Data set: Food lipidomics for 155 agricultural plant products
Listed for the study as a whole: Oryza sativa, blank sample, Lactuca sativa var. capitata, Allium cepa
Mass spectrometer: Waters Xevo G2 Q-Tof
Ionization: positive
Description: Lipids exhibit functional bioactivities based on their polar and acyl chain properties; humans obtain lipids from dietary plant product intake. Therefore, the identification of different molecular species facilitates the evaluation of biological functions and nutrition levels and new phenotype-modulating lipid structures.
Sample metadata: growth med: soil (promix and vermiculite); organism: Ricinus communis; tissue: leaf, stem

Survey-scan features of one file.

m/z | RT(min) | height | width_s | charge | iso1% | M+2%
392.2937 | 10.35 | 3.2e2 | 3 | - | - | -
872.5731 | 10.36 | 4.7e2 | 2 | - | - | -
183.1491 | 10.36 | 4.6e2 | 12 | - | - | -
265.1378 | 10.36 | 3.7e2 | 2 | - | - | -
756.5462 | 10.36 | 3.4e2 | 2 | - | - | -
973.8934 | 10.36 | 8.3e2 | 3 | - | - | -
171.1502 | 10.36 | 6.3e2 | 4 | - | - | -
198.1637 | 10.37 | 3.5e2 | 2 | - | - | -
129.1046 | 10.37 | 6.9e2 | 4 | - | - | -
139.1250 | 10.37 | 4.2e2 | 15 | - | - | -
128.1080 | 10.37 | 3.9e2 | 9 | - | - | -
137.1087 | 10.37 | 3.2e2 | 2 | - | - | -
938.8584 | 10.38 | 5.0e2 | 2 | - | - | -
998.9151 | 10.38 | 4.5e2 | 3 | - | - | -
428.3699 | 10.38 | 3.3e2 | 1 | - | - | -
898.8256 | 10.38 | 3.2e2 | 1 | - | - | -
338.3503 | 10.38 | 4.5e2 | 2 | - | - | -
893.5602 | 10.38 | 4.0e2 | 1 | - | - | -
690.4975 | 10.38 | 3.8e2 | 3 | - | - | -
165.0662 | 10.38 | 3.0e2 | 2 | - | - | -
907.5088 | 10.38 | 3.0e2 | 4 | - | - | -
929.8673 | 10.39 | 4.6e2 | 2 | - | - | -
151.1247 | 10.39 | 4.4e2 | 2 | - | - | -
876.7886 | 10.39 | 3.1e2 | 5 | - | - | -
872.5830 | 10.39 | 7.2e2 | 1 | - | - | -
999.9085 | 10.39 | 4.0e2 | 3 | 1 | 46 | -
931.8017 | 10.39 | 3.9e2 | 4 | - | - | -
536.4318 | 10.40 | 8.1e2 | 2 | - | - | -
183.1517 | 10.40 | 5.9e2 | 4 | - | - | -
125.1094 | 10.40 | 4.2e2 | 9 | - | - | -
766.6938 | 10.40 | 3.4e2 | 1 | - | - | -
922.8720 | 10.40 | 3.2e2 | 7 | - | - | -
188.9586 | 10.40 | 9.9e2 | 5 | - | - | -
979.9139 | 10.40 | 3.1e2 | 3 | - | - | -
796.7384 | 10.40 | 2.9e2 | 2 | - | - | -
960.8882 | 10.41 | 8.5e2 | 5 | 1 | 96 | -
1042.9557 | 10.41 | 6.8e2 | 2 | - | - | -
998.9264 | 10.41 | 4.8e2 | 3 | - | - | -
392.2835 | 10.41 | 4.6e2 | 2 | - | - | -
940.8758 | 10.41 | 3.5e2 | 5 | - | - | -
